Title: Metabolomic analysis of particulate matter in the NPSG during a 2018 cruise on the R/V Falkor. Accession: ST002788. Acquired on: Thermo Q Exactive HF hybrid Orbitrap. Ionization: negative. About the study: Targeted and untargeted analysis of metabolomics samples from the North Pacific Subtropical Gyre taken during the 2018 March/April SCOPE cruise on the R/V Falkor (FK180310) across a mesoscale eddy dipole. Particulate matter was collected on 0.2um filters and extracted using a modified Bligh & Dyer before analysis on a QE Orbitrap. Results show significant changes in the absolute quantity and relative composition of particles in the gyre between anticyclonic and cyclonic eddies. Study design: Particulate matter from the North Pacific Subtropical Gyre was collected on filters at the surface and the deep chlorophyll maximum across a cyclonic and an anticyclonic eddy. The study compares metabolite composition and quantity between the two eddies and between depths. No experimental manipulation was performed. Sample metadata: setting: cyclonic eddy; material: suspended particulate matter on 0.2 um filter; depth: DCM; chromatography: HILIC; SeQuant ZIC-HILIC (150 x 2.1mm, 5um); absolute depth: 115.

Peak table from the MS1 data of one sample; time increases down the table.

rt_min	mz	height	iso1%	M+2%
0.09	98.024	5.2e5	-	-
0.09	99.019	3.6e5	-	-
0.09	74.024	2.8e5	-	-
0.09	96.008	2.6e5	-	-
0.13	734.736	5.5e5	-	-
0.13	138.940	4.3e5	-	-
0.13	75.008	4.2e5	-	-
0.13	500.825	3.5e5	-	-
0.14	537.832	6.8e5	-	-
0.14	385.866	6.4e5	-	-
0.14	199.955	6.1e5	-	-
0.14	190.943	6.0e5	-	-
0.14	495.838	5.5e5	-	-
0.14	449.861	5.5e5	-	-
0.14	489.854	5.5e5	-	-
0.14	303.903	5.1e5	-	-
0.14	345.912	5.0e5	-	-
0.14	93.990	4.5e5	-	-
0.14	743.258	4.5e5	-	-
0.14	224.906	4.2e5	-	-
0.14	411.884	4.2e5	-	-
0.14	462.850	3.5e5	-	-
0.14	609.791	3.5e5	-	-
0.14	264.899	3.5e5	-	-
0.14	515.831	3.4e5	-	-
0.14	555.826	2.6e5	-	-
0.14	99.925	2.6e5	-	-
0.14	112.984	1.2e5	-	-
0.16	462.869	6.1e5	-	-
0.16	436.835	5.0e5	-	-
0.16	370.863	4.2e5	-	-
0.16	330.871	3.9e5	-	-
0.16	117.018	3.6e5	-	-
0.16	227.422	3.3e5	-	-
0.16	134.972	2.9e5	-	-
0.17	336.889	4.6e5	-	-
0.17	124.001	3.7e5	-	-
0.17	418.866	3.1e5	-	-
0.17	471.834	2.7e5	-	-
0.17	115.003	1.6e5	-	-
0.19	118.941	5.4e5	-	-
0.19	73.028	5.4e5	-	-
0.19	356.885	4.8e5	-	-
0.19	409.867	4.5e5	-	-
0.19	158.934	4.0e5	-	-
0.19	417.861	1.9e5	-	-
0.19	96.969	1.8e5	-	-
0.20	185.975	2.9e5	-	-
0.20	283.906	2.4e5	-	-
0.20	352.895	1.9e5	-	-
0.20	60.016	1.9e5	-	-
0.20	311.168	1.3e5	-	-
0.21	312.902	3.1e5	-	-
0.21	233.103	1.4e5	-	-
0.23	315.145	1.3e5	-	-
0.24	96.008	2.7e5	-	-
0.24	84.008	2.1e5	-	-
0.24	286.923	1.5e5	-	-
0.24	373.187	1.2e5	-	-
0.28	250.920	2.9e5	-	-
0.28	60.974	1.7e5	-	-
0.29	80.964	5.7e5	-	-
0.29	110.035	2.5e5	-	-
0.31	257.939	5.7e5	-	-
0.31	256.236	4.0e5	-	-
0.31	61.027	2.8e5	-	-
0.31	227.416	2.7e5	-	-
0.31	229.144	1.4e5	-	-
0.31	125.060	1.2e5	-	-
0.32	91.021	2.8e5	-	-
0.32	61.027	2.1e5	-	-
0.32	301.129	1.6e5	-	-
0.32	227.201	1.3e5	-	-
0.32	150.055	1.3e5	-	-
0.32	117.055	1.1e5	-	-
0.34	180.957	5.5e5	-	-
0.34	127.039	2.8e5	-	-
0.34	147.067	2.1e5	-	-
0.34	111.055	1.9e5	-	-
0.34	95.024	1.8e5	-	-
0.34	89.023	1.4e5	-	-
0.34	96.984	1.1e5	-	-
0.35	82.040	6.3e5	-	-
0.35	86.024	6.2e5	-	-
0.35	120.056	3.8e5	-	-
0.35	186.078	2.4e5	-	-
0.35	198.078	1.6e5	-	-
0.37	61.017	4.9e5	-	-
0.37	136.051	3.9e5	-	-
0.37	105.045	3.8e5	-	-
0.37	148.051	3.5e5	-	-
0.37	133.051	2.8e5	-	-
0.37	138.066	2.4e5	-	-
0.37	146.071	2.2e5	-	-
0.37	74.024	1.7e5	-	-
0.37	471.943	1.7e5	-	-
0.37	144.056	1.5e5	-	-
0.37	199.097	1.5e5	-	-
0.38	61.017	3.9e5	-	-
0.40	60.870	6.8e5	-	-
0.40	131.035	2.9e5	-	-
0.40	227.129	2.2e5	-	-
0.40	311.169	1.7e5	-	-
0.40	111.044	1.2e5	-	-
0.41	60.974	1.7e5	-	-
0.41	303.145	1.4e5	-	-
0.41	127.076	1.1e5	-	-
0.43	165.019	1.3e5	-	-
0.47	246.930	5.8e5	-	-
0.47	287.114	1.4e5	-	-
0.47	336.328	1.2e5	-	-
0.49	227.410	2.1e5	-	-
0.49	305.124	1.2e5	-	-
0.49	96.969	1.1e5	-	-
0.52	136.051	3.0e5	-	-
0.52	125.060	1.1e5	-	-
0.53	60.979	2.2e5	-	-
0.53	173.082	1.7e5	-	-
0.53	162.066	1.5e5	-	-
0.53	60.016	1.4e5	-	-
0.53	199.134	1.2e5	-	-
0.55	61.009	2.0e5	-	-
0.55	495.836	1.3e5	-	-
0.56	78.918	1.8e5	-	-
0.56	222.915	1.3e5	-	-
0.58	118.040	3.6e5	-	-
0.58	61.009	2.0e5	-	-
0.58	146.071	1.8e5	-	-
0.58	189.113	1.2e5	-	-
0.60	119.034	1.5e5	-	-
0.63	72.008	2.5e5	-	-
0.63	257.140	1.8e5	-	-
0.63	185.118	1.5e5	-	-
0.63	227.202	1.3e5	-	-
0.63	373.187	8.7e4	-	-
0.64	101.023	2.5e5	-	-
0.64	182.931	1.1e5	-	-
0.64	352.895	1.0e5	-	-
0.66	114.935	5.7e5	-	-
0.66	227.406	2.0e5	-	-
0.67	61.027	3.0e5	-	-
0.67	247.119	1.1e5	-	-
0.67	127.075	1.1e5	-	-
0.69	60.869	4.1e5	-	-
0.69	363.167	1.3e5	-	-
0.69	261.135	1.1e5	-	-
0.71	60.974	2.0e5	-	-
0.71	60.016	1.4e5	-	-
0.71	215.165	1.3e5	-	-
0.71	124.998	1.2e5	-	-
0.72	303.903	1.7e5	-	-
0.72	134.071	1.3e5	-	-
0.72	71.013	1.2e5	-	-
0.72	125.035	9.7e4	-	-
0.74	227.092	1.7e5	-	-
0.75	92.024	6.0e5	-	-
0.75	65.013	5.9e5	-	-
0.75	157.051	4.0e5	-	-
0.75	150.066	3.9e5	-	-
0.75	107.024	2.8e5	-	-
0.75	100.039	2.5e5	-	-
0.75	110.035	2.4e5	-	-
0.75	138.066	2.4e5	-	-
0.75	96.056	1.7e5	-	-
0.75	93.008	1.5e5	-	-
0.75	235.082	1.1e5	-	-
0.77	275.150	1.4e5	-	-
0.78	134.972	1.0e5	-	-
0.80	278.133	1.5e5	-	-
0.80	99.925	1.2e5	-	-
0.82	114.935	5.3e5	-	-
0.82	60.957	3.4e5	-	-
0.83	227.401	2.1e5	-	-
0.83	299.150	1.3e5	-	-
0.85	363.167	1.2e5	-	-
0.86	121.051	6.4e5	-	-
0.86	120.056	5.7e5	-	-
0.86	131.035	5.5e5	-	-
0.86	60.869	5.4e5	-	-
0.86	171.067	5.0e5	-	-
0.86	130.040	4.9e5	-	-
0.86	157.051	4.6e5	-	-
0.86	163.062	4.0e5	-	-
0.86	186.078	3.2e5	-	-
0.86	162.067	2.6e5	-	-
0.86	217.072	1.1e5	-	-
0.88	114.935	5.6e5	-	-
0.88	114.019	1.9e5	-	-
0.88	244.906	1.5e5	-	-
0.88	96.969	9.3e4	-	-
0.89	305.125	1.3e5	-	-
0.91	157.015	2.1e5	-	-
0.92	329.161	1.2e5	-	-
0.92	137.940	9.0e4	-	-
0.94	117.928	1.9e5	-	-
0.94	144.056	1.3e5	-	-
0.94	235.082	1.0e5	-	-
0.94	127.075	7.7e4	-	-
0.96	114.935	6.0e5	-	-
0.96	303.903	1.1e5	-	-
